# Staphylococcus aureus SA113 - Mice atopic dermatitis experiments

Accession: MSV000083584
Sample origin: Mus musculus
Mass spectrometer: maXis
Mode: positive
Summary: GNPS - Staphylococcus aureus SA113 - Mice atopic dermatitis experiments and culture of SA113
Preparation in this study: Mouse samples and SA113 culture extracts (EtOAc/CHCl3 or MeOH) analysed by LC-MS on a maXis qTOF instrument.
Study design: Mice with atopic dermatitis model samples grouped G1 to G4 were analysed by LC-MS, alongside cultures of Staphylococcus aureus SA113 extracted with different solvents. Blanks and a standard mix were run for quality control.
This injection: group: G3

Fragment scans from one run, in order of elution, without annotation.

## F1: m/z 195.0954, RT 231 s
> 150.0911;27
> 167.1508;31
> 195.0979;999

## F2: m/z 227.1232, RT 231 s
> 91.0437;63
> 98.1051;62
> 105.0695;62
> 107.0824;82
> 109.0986;78
> 111.0847;82
> 121.1035;67
> 135.1143;237
> 139.0717;82
> 153.0866;61
> 163.1117;121
> 169.0867;64
> 181.0432;77
> 181.1232;100
> 183.0985;100
> 209.1140;90
> 209.1463;123
> 227.1261;999

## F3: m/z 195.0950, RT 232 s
> 101.0568;999
> 121.0711;856
> 126.0876;713
> 135.0396;729
> 149.0917;888
> 176.1185;698
> 193.0333;666

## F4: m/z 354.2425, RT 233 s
> 81.0699;47
> 103.0751;867
> 104.0740;47
> 131.0665;40
> 131.1051;51
> 147.1023;99
> 167.1098;54
> 169.0894;54
> 173.0425;44
> 191.1242;74
> 199.1463;41
> 265.1402;49
> 269.1051;40
> 318.1776;57
> 351.2176;42
> 352.1796;56
> 352.2173;399
> 354.2459;999

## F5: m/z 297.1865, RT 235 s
> 103.0753;713
> 125.0959;209
> 130.0841;160
> 133.0858;338
> 147.0979;307
> 166.1220;203
> 177.1074;206
> 209.1290;206
> 215.1275;160
> 221.1418;160
> 237.0889;234
> 241.0745;151
> 258.2487;191
> 261.0143;178
> 279.0553;172
> 279.1488;304
> 295.1530;676
> 297.1822;999

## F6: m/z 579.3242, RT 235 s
> 139.0735;29
> 199.1112;37
> 230.1145;33
> 243.1238;34
> 265.1695;39
> 273.1301;40
> 291.1015;28
> 307.1562;28
> 313.1047;44
> 316.1364;30
> 367.2155;27
> 369.1236;38
> 456.2948;30
> 560.2922;32
> 564.2408;28
> 576.3807;37
> 577.2866;30
> 579.3322;999

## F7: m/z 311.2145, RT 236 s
> 85.0626;168
> 107.0815;303
> 155.1065;227
> 177.0940;170
> 187.1138;177
> 187.1483;211
> 193.1583;577
> 211.1658;684
> 212.1729;207
> 251.1620;163
> 275.2023;232
> 276.2149;276
> 277.1804;165
> 293.1724;223
> 293.2094;999
> 294.2190;260
> 295.1923;243
> 309.1667;204

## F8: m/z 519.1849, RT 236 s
> 115.0618;54
> 133.0892;79
> 157.0869;70
> 197.1295;62
> 209.1465;89
> 219.1321;68
> 229.1499;58
> 243.1733;70
> 247.0742;62
> 263.1888;54
> 396.2667;55
> 419.2575;66
> 481.2840;70
> 499.2321;64
> 503.3233;78
> 516.3483;76
> 517.0704;79
> 519.1917;999

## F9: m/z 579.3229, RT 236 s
> 95.0468;104
> 99.0821;93
> 155.0829;93
> 169.0574;123
> 173.0966;85
> 181.0457;85
> 189.0415;114
> 227.0865;96
> 228.1659;85
> 244.1309;164
> 255.1052;90
> 268.1589;87
> 280.1998;88
> 293.1047;104
> 335.1758;109
> 385.1914;150
> 577.3073;98
> 579.3265;999

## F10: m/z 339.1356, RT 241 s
> 94.0753;62
> 107.0415;54
> 109.0994;60
> 131.0889;59
> 136.9696;76
> 155.1070;60
> 167.0683;762
> 168.0678;132
> 173.0938;87
> 205.1187;83
> 209.0761;62
> 223.1370;391
> 225.1085;73
> 231.0795;58
> 259.1676;53
> 265.1438;70
> 321.1766;76
> 337.2000;999

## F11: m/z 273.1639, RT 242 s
> 91.0561;111
> 97.1041;257
> 107.0852;241
> 109.0950;140
> 125.0972;402
> 126.0811;111
> 135.0763;191
> 139.0732;138
> 153.0947;153
> 171.1023;479
> 171.1365;220
> 189.1115;936
> 190.1185;119
> 217.1429;999
> 218.1483;276
> 254.1165;180
> 255.1665;126
> 257.0502;111

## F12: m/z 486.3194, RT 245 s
> 99.0437;231
> 103.0770;999
> 125.0644;169
> 137.0643;157
> 147.1020;729
> 175.0969;152
> 187.0891;162
> 190.1041;228
> 213.1120;162
> 229.1435;214
> 239.0916;169
> 265.1636;150
> 272.0894;184
> 295.1346;164
> 384.1371;147
> 389.1492;174
> 433.2362;265
> 483.2871;174

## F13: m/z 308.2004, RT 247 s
> 125.0955;112
> 163.1128;31
> 171.1031;92
> 189.1121;101
> 199.1325;78
> 209.0233;30
> 217.1405;177
> 227.1234;121
> 228.1290;50
> 231.1740;30
> 245.0764;41
> 245.1418;112
> 273.0654;30
> 273.1133;55
> 273.1685;999
> 274.1706;143
> 291.1270;34
> 291.1810;157

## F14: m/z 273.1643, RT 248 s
> 93.0647;79
> 97.0996;999
> 109.0963;103
> 125.0946;310
> 126.1007;98
> 143.1048;79
> 153.0914;327
> 171.1057;344
> 171.1413;76
> 177.1312;97
> 189.1120;392
> 190.1172;89
> 199.1164;93
> 208.1004;101
> 217.1109;76
> 217.1428;635
> 233.1598;94
> 271.1311;141

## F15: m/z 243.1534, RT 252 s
> 96.0815;46
> 123.0799;318
> 124.0811;103
> 135.0882;36
> 151.0746;560
> 151.8480;98
> 153.0880;93
> 153.1177;147
> 171.1232;88
> 179.0940;178
> 185.0903;119
> 197.1166;999
> 198.1188;152
> 199.0752;126
> 199.1642;88
> 207.1446;103
> 226.1524;170
> 227.1310;194

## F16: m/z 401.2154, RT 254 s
> 97.1034;84
> 111.0687;86
> 140.0466;55
> 161.0729;62
> 167.1421;56
> 171.1038;64
> 183.0979;56
> 194.1623;65
> 197.1143;51
> 213.1142;93
> 227.1258;154
> 228.1328;70
> 239.0862;61
> 245.1432;49
> 283.0580;52
> 329.2124;50
> 383.2206;115
> 401.2143;999

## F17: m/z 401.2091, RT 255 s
> 111.0787;139
> 189.1123;129
> 213.1126;105
> 221.1282;76
> 223.1268;73
> 227.1283;221
> 229.1237;125
> 239.0906;79
> 270.1596;73
> 323.1917;80
> 325.2071;72
> 343.2407;69
> 345.2324;109
> 367.2585;101
> 382.2612;88
> 383.2415;90
> 399.2033;78
> 401.2147;999

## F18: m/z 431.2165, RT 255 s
> 93.0696;42
> 123.0798;70
> 125.0941;90
> 155.0709;250
> 156.0705;56
> 171.1003;67
> 173.0799;259
> 187.0772;50
> 189.1170;50
> 217.1090;106
> 227.1271;999
> 228.1306;173
> 241.1393;53
> 243.1166;149
> 245.1366;195
> 389.1885;81
> 413.2149;692
> 414.2178;193

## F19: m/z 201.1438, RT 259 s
> 89.0561;240
> 109.0995;144
> 113.0972;166
> 127.1109;999
> 128.0921;124
> 137.0898;189
> 174.0328;119
> 180.0925;51
> 183.0616;192

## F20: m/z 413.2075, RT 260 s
> 125.0917;120
> 149.0995;85
> 163.0700;78
> 169.0902;129
> 170.0858;84
> 173.1336;87
> 177.0556;79
> 183.1368;151
> 184.1080;78
> 238.1591;83
> 251.1545;78
> 255.1494;74
> 270.1245;75
> 375.2095;103
> 377.2151;103
> 385.1189;78
> 411.2334;172
> 413.2120;999

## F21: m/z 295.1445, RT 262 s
> 85.0621;476
> 99.0453;999
> 108.0896;485
> 125.0982;457
> 175.1176;504
> 177.1314;638
> 189.1115;676
> 219.1443;447
> 219.1812;447
> 221.7499;561
> 231.1723;590
> 233.0915;504
> 250.1115;495
> 250.1838;552
> 251.1619;818
> 261.1779;723
> 273.0781;466
> 273.1110;514

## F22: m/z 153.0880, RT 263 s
> 91.0503;77
> 93.0673;23
> 107.0887;56
> 108.0910;74
> 109.0990;54
> 111.0814;112
> 125.0989;302
> 135.0825;375
> 136.0852;23
> 153.0908;999

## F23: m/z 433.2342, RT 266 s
> 97.1016;54
> 107.0839;49
> 125.0921;46
> 153.0883;33
> 171.1003;162
> 172.1038;34
> 189.1125;228
> 217.1343;40
> 227.1256;890
> 228.1297;163
> 245.1367;999
> 246.1399;161
> 259.1514;34
> 397.2231;170
> 398.2175;52
> 413.2556;35
> 415.2314;564
> 416.2292;92

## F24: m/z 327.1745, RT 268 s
> 97.0949;65
> 140.1021;87
> 147.0754;79
> 177.0901;81
> 183.1053;118
> 201.0833;76
> 215.0909;71
> 227.0577;68
> 235.1303;79
> 249.1890;77
> 264.1577;70
> 265.1843;97
> 291.1924;155
> 292.2069;153
> 309.1970;161
> 325.1618;217
> 325.1996;68
> 327.1769;999

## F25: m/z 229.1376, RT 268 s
> 84.0528;264
> 95.0835;214
> 99.0741;228
> 109.0980;999
> 149.0606;219
> 165.0888;210
> 173.1186;278
> 175.1485;233
> 181.1062;214
> 184.1281;237
> 187.1308;338
> 189.0965;219
> 193.1620;324
> 194.1567;228
> 202.9055;210
> 210.0925;201
> 210.1495;242
> 212.1029;205

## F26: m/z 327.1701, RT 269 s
> 95.0420;575
> 139.0755;999
> 157.1188;513
> 171.1075;513
> 181.0992;495
> 193.1197;778
> 217.0750;433
> 221.1515;601
> 229.1098;478
> 261.1893;530
> 265.0843;645
> 281.1042;495
> 282.1624;460
> 283.2521;530
> 289.1816;584
> 305.0373;442
> 309.2080;513
> 310.1284;442

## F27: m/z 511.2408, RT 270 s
> 185.1038;352
> 212.1001;352
> 245.1012;370
> 251.1605;410
> 263.1604;387
> 267.1170;503
> 276.1790;352
> 291.1693;427
> 316.2570;381
> 321.1609;352
> 330.1715;739
> 337.2045;358
> 458.3040;474
> 459.2681;381
> 467.2299;358
> 476.3138;376
> 509.2302;999
> 509.2815;901

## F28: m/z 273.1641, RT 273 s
> 109.0994;55
> 110.1113;40
> 111.0444;87
> 115.0784;39
> 118.0750;49
> 153.1253;116
> 163.1120;150
> 175.1207;46
> 181.1225;312
> 191.1050;164
> 193.1208;49
> 209.1170;226
> 227.1259;999
> 228.1221;68
> 255.1588;435
> 256.1585;219
> 257.1713;44
> 257.2475;43

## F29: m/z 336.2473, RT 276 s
> 152.1496;41
> 177.1315;57
> 191.0869;50
> 211.1338;40
> 219.0629;42
> 228.2008;65
> 229.1574;39
> 243.1502;47
> 273.1472;40
> 286.0604;48
> 289.1400;47
> 290.2113;112
> 291.1638;89
> 292.1792;41
> 308.2141;79
> 319.2346;74
> 328.2657;40
> 336.2515;999

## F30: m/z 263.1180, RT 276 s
> 109.0957;999
> 127.1148;514
> 169.0815;485
> 175.0712;474
> 178.9468;277
> 185.1895;504
> 187.0768;485
> 194.8300;178
> 198.1135;346
> 201.1666;712
> 203.1706;732
> 209.0437;356
> 225.1860;514
> 235.0987;455
> 261.1147;919
